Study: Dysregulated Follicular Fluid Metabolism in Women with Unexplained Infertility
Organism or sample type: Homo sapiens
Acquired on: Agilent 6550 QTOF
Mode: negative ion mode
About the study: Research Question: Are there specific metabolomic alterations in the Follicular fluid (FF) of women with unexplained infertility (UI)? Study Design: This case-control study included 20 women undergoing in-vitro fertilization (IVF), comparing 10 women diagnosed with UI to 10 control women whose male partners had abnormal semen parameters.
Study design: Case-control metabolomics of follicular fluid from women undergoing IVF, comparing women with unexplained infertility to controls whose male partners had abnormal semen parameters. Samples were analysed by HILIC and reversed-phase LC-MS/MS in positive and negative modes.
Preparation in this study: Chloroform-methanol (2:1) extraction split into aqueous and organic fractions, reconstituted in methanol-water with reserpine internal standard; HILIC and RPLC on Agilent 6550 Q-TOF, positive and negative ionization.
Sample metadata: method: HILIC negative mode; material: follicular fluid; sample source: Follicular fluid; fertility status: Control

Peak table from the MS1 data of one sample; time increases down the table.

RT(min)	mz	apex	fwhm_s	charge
0.18	234.8283	9.5e2	12	-
0.18	286.8536	4.7e2	6	-
0.20	302.8609	5.3e2	12	-
0.20	396.7934	4.1e2	15	-
0.22	338.7794	6.8e2	13	-
0.22	225.8947	3.9e2	14	-
0.23	416.7087	5.1e2	7	-
0.23	162.0191	4.7e2	13	-
0.23	253.9883	3.1e2	8	-
0.25	462.6833	2.9e2	9	-
0.27	328.7505	9.1e2	20	-
0.27	324.7561	8.0e2	14	-
0.27	346.8129	6.1e2	8	-
0.27	163.8396	4.7e2	13	-
0.27	394.7932	4.4e2	9	-
0.28	328.8417	8.3e2	13	-
0.28	208.8766	7.7e2	13	-
0.28	272.8367	5.3e2	10	-
0.28	342.9717	5.2e2	12	-
0.28	402.7559	4.9e2	8	-
0.28	340.9686	3.4e2	12	-
0.28	400.6932	3.0e2	15	-
0.33	197.8559	8.7e2	10	-
0.33	152.9039	7.2e2	21	-
0.33	250.8972	5.5e2	23	-
0.33	256.9530	5.3e2	24	-
0.33	313.8251	3.4e2	10	-
0.33	199.8969	2.9e2	11	-
0.34	330.7194	8.2e2	27	-
0.34	241.8880	6.4e2	10	-
0.34	209.9958	5.7e2	6	-
0.34	306.8319	5.3e2	15	-
0.34	363.0540	4.6e2	9	-
0.34	304.9438	4.2e2	13	-
0.36	326.8470	7.2e2	20	-
0.36	283.2629	6.3e2	29	-
0.36	328.7252	6.0e2	17	-
0.36	346.0539	5.0e2	21	-
0.36	304.7657	4.7e2	21	-
0.36	262.7813	3.8e2	7	-
0.36	137.8978	3.3e2	16	-
0.38	242.9485	7.8e2	14	-
0.38	276.9192	5.9e2	22	-
0.39	336.7842	9.0e2	6	-
0.39	196.8905	8.8e2	18	-
0.39	278.9153	7.4e2	9	-
0.39	137.8733	4.2e2	12	-
0.39	332.8756	4.1e2	21	-
0.41	118.0293	8.9e2	23	-
0.41	296.8321	8.6e2	17	-
0.41	344.8147	6.6e2	12	-
0.41	340.7541	5.8e2	9	-
0.41	200.8041	5.8e2	23	-
0.41	440.5624	5.5e2	23	-
0.41	414.7889	4.9e2	16	-
0.41	177.8413	4.8e2	21	-
0.41	232.9186	4.5e2	9	-
0.41	121.0288	3.6e2	27	-
0.45	250.8577	7.4e2	17	-
0.45	210.9522	6.7e2	9	-
0.45	390.7288	5.7e2	14	-
0.45	360.8109	5.7e2	16	-
0.45	153.9141	5.3e2	10	-
0.45	260.7865	5.2e2	23	-
0.45	346.8106	5.1e2	14	-
0.45	302.7020	3.7e2	13	-
0.46	294.7459	9.4e2	24	-
0.46	208.8830	8.8e2	9	-
0.46	178.8274	7.9e2	10	-
0.46	263.8337	7.6e2	26	-
0.46	165.9001	7.3e2	28	-
0.46	265.8265	6.7e2	29	-
0.46	284.8474	6.4e2	14	-
0.46	264.8433	5.8e2	8	-
0.46	181.8669	4.9e2	10	-
0.46	193.8605	4.4e2	12	-
0.46	230.8836	4.3e2	11	-
0.46	426.7383	3.8e2	10	-
0.46	177.8619	3.6e2	14	-
0.48	258.8183	5.7e2	10	-
0.48	241.8919	5.5e2	16	-
0.48	332.7930	5.4e2	13	-
0.48	240.8670	5.2e2	12	-
0.48	150.8913	5.1e2	11	-
0.48	342.8192	4.8e2	18	-
0.48	396.7194	4.1e2	9	-
0.48	203.7981	4.1e2	13	-
0.48	201.8827	3.9e2	8	-
0.48	349.8107	3.7e2	9	-
0.52	228.8478	7.7e2	16	-
0.52	215.8114	4.8e2	16	-
0.52	376.7144	4.4e2	10	-
0.52	186.9391	3.5e2	16	-
0.52	450.6715	3.2e2	8	-
0.52	430.7338	3.1e2	8	-
0.55	157.8625	8.6e2	19	-
0.55	182.9539	6.3e2	13	-
0.55	231.8641	5.4e2	15	-
0.55	141.8918	4.7e2	16	-
0.55	374.7175	4.7e2	13	-
0.55	203.8850	4.2e2	14	-
0.55	268.7314	4.1e2	20	-
0.55	225.8980	3.9e2	15	-
0.57	308.6916	8.8e2	5	-
0.57	222.8429	8.3e2	26	-
0.57	278.9185	8.3e2	11	-
0.57	256.8156	7.4e2	11	-
0.57	336.7791	7.1e2	15	-
0.57	340.7591	6.7e2	12	-
0.57	298.8031	6.3e2	5	-
0.57	151.9201	6.0e2	27	-
0.57	307.8201	4.7e2	9	-
0.57	344.7462	4.7e2	7	-
0.57	282.8606	4.3e2	10	-
0.59	143.8659	7.0e2	17	-
0.59	306.7593	6.2e2	4	-
0.59	169.0138	6.2e2	26	-
0.59	163.9401	3.8e2	14	-
0.59	374.8809	3.8e2	14	-
0.60	278.8193	9.5e2	15	-
0.60	324.8502	8.2e2	4	-
0.60	334.7840	7.4e2	7	-
0.60	222.8046	6.5e2	9	-
0.60	124.8911	6.5e2	19	-
0.60	414.7153	4.5e2	4	-
0.62	183.9133	8.5e2	9	-
0.62	214.8096	4.5e2	26	-
0.62	337.9036	4.2e2	17	-
0.62	199.8994	3.7e2	10	-
0.64	210.9504	7.5e2	12	-
0.64	127.8693	6.4e2	30	-
0.64	311.8788	6.0e2	24	-
0.64	330.8450	5.0e2	13	-
0.65	217.8101	7.8e2	4	-
0.65	162.0192	5.5e2	5	-
1.27	136.9161	8.4e2	15	-
1.32	192.8821	9.6e2	13	-
1.32	228.9609	7.4e2	14	-
1.32	254.8142	6.6e2	8	-
1.34	244.9584	9.8e2	21	-
1.34	244.8978	9.1e2	8	-
1.34	118.0294	9.0e2	16	-
1.34	328.8738	7.8e2	12	-
1.34	234.8686	6.7e2	10	-
1.35	166.9219	9.8e2	13	-
1.35	114.9380	9.7e2	13	-
1.35	197.9009	9.6e2	33	-
1.35	239.9015	7.5e2	36	-
1.39	180.8981	6.9e2	22	-
1.39	148.9490	6.5e2	30	-
1.39	315.8758	5.5e2	23	-
1.39	394.8504	5.5e2	22	-
1.41	202.9155	9.5e2	20	-
1.41	259.0220	9.2e2	9	-
1.41	210.9481	8.5e2	19	-
1.41	324.9802	7.0e2	10	-
1.41	262.8492	6.7e2	13	-
1.41	392.8538	5.6e2	11	-
1.45	173.0547	8.4e2	11	-
1.45	150.9819	7.8e2	37	-
1.45	215.8669	6.6e2	19	-
1.45	380.9024	6.4e2	12	-
1.45	260.8755	5.0e2	13	-
1.49	454.9214	8.7e2	9	-
1.49	427.0994	7.6e2	13	-
1.49	222.8421	7.3e2	13	-
1.49	182.9525	7.1e2	17	-
1.49	400.9280	7.0e2	9	-
1.49	378.9051	6.8e2	15	-
1.49	396.8641	6.7e2	16	-
1.49	496.8876	6.4e2	9	-
1.49	443.9341	6.4e2	10	-
1.49	229.8726	6.1e2	25	-
1.49	123.0066	6.0e2	9	-
1.49	314.0167	5.3e2	7	-
1.49	428.8600	4.5e2	10	-
1.49	328.9073	4.4e2	10	-
1.50	348.8947	9.8e2	15	-
1.50	490.8971	9.6e2	12	-
1.50	254.9888	9.2e2	24	-
1.50	456.9176	9.1e2	9	-
1.50	408.9648	9.0e2	7	-
1.50	318.9595	8.6e2	17	-
1.50	476.9882	8.5e2	11	-
1.50	220.8478	8.3e2	34	-
1.50	324.8569	8.3e2	19	-
1.50	206.9715	8.0e2	22	-
1.50	547.0349	7.4e2	6	-
1.50	424.8354	6.9e2	14	-
1.50	371.9029	6.9e2	32	-
1.50	274.8290	6.8e2	11	-
1.50	402.8802	6.3e2	13	-
1.50	398.8625	6.3e2	9	-
1.50	494.9352	5.8e2	9	-
1.50	382.8916	5.5e2	12	-
1.50	283.2627	5.4e2	59	-
1.50	386.8664	5.3e2	17	-
1.50	448.7801	5.3e2	17	-
1.52	256.9142	9.7e2	10	-
1.52	303.9187	9.5e2	6	-
1.52	127.8692	9.3e2	24	-
1.52	455.0067	9.0e2	7	-
1.52	379.0127	9.0e2	12	-
1.52	165.0032	8.7e2	12	-
1.52	444.9636	8.5e2	7	-
1.52	384.8683	8.3e2	18	-
1.52	326.9086	8.2e2	15	-
1.52	340.9013	8.0e2	27	-
1.52	373.9016	8.0e2	24	-
1.52	148.8980	7.0e2	35	-
1.52	446.7809	7.0e2	16	-
1.52	167.8353	6.6e2	22	-
1.52	350.8894	6.6e2	7	-
1.52	163.8455	6.2e2	25	-
1.52	478.9016	5.7e2	9	-
1.52	293.8849	5.3e2	11	-
1.52	390.8587	3.8e2	14	-
1.54	288.9447	9.3e2	28	-
1.54	302.9231	8.6e2	4	-
1.54	360.8424	8.5e2	18	-
1.54	312.9507	8.1e2	11	-
1.54	291.8835	7.5e2	17	-
1.54	217.8503	7.3e2	17	-
1.54	436.7515	7.1e2	21	-
1.54	424.9446	6.8e2	11	-
1.54	384.9522	6.8e2	16	-
1.54	234.9433	6.8e2	11	-
1.54	450.7712	5.3e2	13	-
1.55	438.7487	9.3e2	16	-
1.55	337.9121	6.6e2	23	-
1.55	308.8783	5.3e2	13	-
1.55	258.9136	5.2e2	14	-
1.59	440.7423	6.8e2	24	-
1.59	352.7870	5.7e2	20	-
1.61	207.8353	8.7e2	34	-
1.61	158.8436	6.2e2	15	-
1.61	440.7484	6.0e2	18	-
1.61	296.8309	5.6e2	10	-
1.61	161.9456	5.6e2	24	-
1.61	159.9781	4.3e2	11	-
1.64	294.8311	8.6e2	13	-
1.64	328.8809	8.1e2	25	-
1.64	148.8947	7.7e2	13	-
1.64	161.8471	7.2e2	24	-
1.64	256.8176	7.1e2	18	-
1.64	159.8583	6.6e2	34	-
1.64	206.8778	6.4e2	18	-
1.64	165.8999	5.7e2	22	-
1.64	151.9197	5.4e2	20	-
1.64	186.9380	5.1e2	15	-
1.64	280.9198	5.1e2	24	-
1.64	204.9132	4.3e2	7	-
1.65	158.9055	8.3e2	18	-
1.65	392.7247	3.6e2	22	-
1.67	114.9369	9.6e2	75	-
1.67	200.8529	8.4e2	72	-
1.67	264.8442	7.3e2	7	-
1.67	265.8422	6.9e2	16	-
1.67	179.8400	4.9e2	27	-
1.67	216.0973	4.5e2	15	-
1.69	344.0144	7.1e2	7	-
1.69	297.9806	6.1e2	14	-
1.69	392.8006	4.2e2	23	-
1.73	227.9831	7.0e2	14	-
1.73	184.9476	6.8e2	41	-
1.73	214.8095	6.1e2	36	-
1.73	206.9676	5.2e2	15	-
1.77	257.9590	9.7e2	9	-
1.77	317.0534	8.0e2	11	-
1.77	373.8953	7.3e2	14	-
1.77	143.8653	6.8e2	39	-
1.77	209.9962	4.7e2	19	-
1.81	412.7928	5.3e2	12	-
1.85	504.0789	9.8e2	6	-
1.85	196.8940	6.3e2	37	-
1.85	294.7460	5.7e2	14	-
1.85	278.8185	5.4e2	18	-
1.85	184.9459	5.4e2	27	-
1.86	259.0217	9.1e2	17	-
1.86	123.9006	8.8e2	102	-
1.86	144.0656	8.3e2	11	-
1.86	133.0129	5.8e2	14	-
1.86	143.0701	5.4e2	14	-
1.86	154.9739	5.3e2	21	-
1.86	292.7498	3.7e2	14	-
1.88	238.0920	6.8e2	18	-
1.88	152.9029	5.7e2	11	-
1.88	298.8045	5.6e2	30	-
1.88	140.8648	5.2e2	23	-
1.88	162.0184	5.1e2	17	-
1.88	266.8343	5.0e2	9	-
1.88	252.9873	4.5e2	46	-
1.92	328.8021	4.9e2	13	-
1.92	127.0021	4.7e2	13	-
1.92	306.7538	4.5e2	20	-
1.92	296.9249	4.3e2	11	-
1.96	136.9131	9.4e2	138	-
1.96	380.9513	8.4e2	9	-
1.96	309.0100	7.2e2	10	-
1.96	231.8995	6.1e2	16	-
1.96	354.8530	5.9e2	15	-
1.96	145.0577	5.3e2	14	-
1.96	268.9135	5.0e2	11	-
1.96	353.0014	4.8e2	9	-
1.96	270.9120	4.8e2	14	-
1.96	340.7893	4.4e2	14	-
1.97	191.0122	9.4e2	14	-
1.97	356.8457	7.9e2	16	-
1.97	355.0085	7.3e2	15	-
1.97	362.8151	7.0e2	15	-
1.97	241.8958	6.0e2	15	-
1.97	364.8839	5.3e2	12	-
1.97	382.9486	5.1e2	12	-
1.97	346.9358	4.4e2	15	-
2.01	242.8989	9.4e2	16	-
2.01	242.9894	6.6e2	12	-
2.01	340.9078	6.4e2	32	-
2.01	251.9378	5.9e2	12	-
2.01	207.9594	5.4e2	15	-
2.01	300.9828	5.4e2	13	-
2.01	354.8368	5.3e2	19	-
2.01	348.9345	4.7e2	16	-
2.01	330.7255	4.5e2	13	-
2.05	346.8147	5.5e2	9	-
2.05	122.9788	5.5e2	15	-
2.05	272.8371	4.9e2	24	-
2.05	239.9315	4.8e2	15	-
2.05	159.9795	3.9e2	33	-
2.07	223.7981	9.4e2	29	-
2.07	140.8680	8.2e2	23	-
2.10	320.8499	9.3e2	13	-
2.10	336.8989	9.1e2	22	-
2.10	143.8658	8.1e2	46	-
2.10	352.7857	6.0e2	16	-
2.10	298.7446	4.9e2	18	-
2.10	150.9471	4.8e2	11	-
2.10	414.7883	4.5e2	7	-
2.10	201.8886	4.1e2	14	-
2.12	196.8907	8.5e2	17	-
2.12	248.9074	6.3e2	18	-
2.12	256.9527	4.6e2	17	-
2.12	225.7962	4.5e2	34	-
2.12	279.8584	4.3e2	7	-
2.14	310.8726	9.3e2	12	-
2.14	138.9204	5.5e2	11	-
2.14	276.8777	5.2e2	13	-
2.14	274.8780	5.2e2	10	-
2.14	281.8521	4.3e2	7	-
2.14	288.9475	4.1e2	18	-
2.14	390.7338	3.8e2	12	-
2.15	166.9213	9.7e2	7	-
2.15	259.0188	8.0e2	33	-
2.15	159.8607	6.7e2	7	-
2.15	304.9144	6.6e2	18	-
2.15	316.8771	5.8e2	9	-
2.15	179.8395	4.9e2	12	-
2.15	611.1441	4.8e2	83	-
2.15	245.8691	3.8e2	6	-
2.15	247.8594	3.7e2	6	-
2.17	185.8747	7.4e2	43	-
2.17	148.9463	7.0e2	14	-
2.17	328.8488	6.4e2	8	-
2.17	168.9485	6.0e2	7	-
2.17	206.9725	5.8e2	8	-
2.17	238.0946	5.4e2	30	-
2.19	278.8169	6.8e2	31	-
2.19	215.8674	6.3e2	31	-
2.19	254.9888	6.0e2	57	-
2.19	254.8154	5.3e2	39	-
2.19	260.7836	4.5e2	9	-
2.19	392.7293	3.3e2	13	-
2.22	428.0560	5.3e2	10	-
2.22	326.7546	5.2e2	41	-
2.22	340.7531	5.0e2	19	-
2.22	137.0240	4.7e2	26	-
2.22	308.8229	4.4e2	15	-
2.22	151.9202	4.3e2	13	-
2.22	386.7231	2.6e2	8	-
2.24	310.8799	9.6e2	15	-
2.24	180.8998	9.0e2	33	-
2.24	296.8086	7.1e2	17	-
2.24	228.8499	6.4e2	39	-
2.24	254.9849	5.7e2	7	-
2.24	231.8643	5.6e2	12	-
2.24	141.8893	5.5e2	11	-
2.24	300.7987	4.6e2	8	-
2.24	148.8640	4.3e2	10	-
2.24	226.9274	4.0e2	20	-
2.24	286.7491	3.5e2	26	-
2.24	348.9363	3.5e2	6	-
2.24	304.7587	3.2e2	9	-
2.24	113.0248	3.1e2	22	-
2.26	148.9484	7.0e2	70	-
2.26	242.9436	6.7e2	24	-
2.26	311.8761	6.3e2	8	-
2.26	262.8491	5.0e2	7	-
2.26	334.7185	4.9e2	37	-
2.26	268.8701	4.7e2	6	-
2.26	162.0196	4.2e2	8	-
2.26	374.8843	3.7e2	8	-
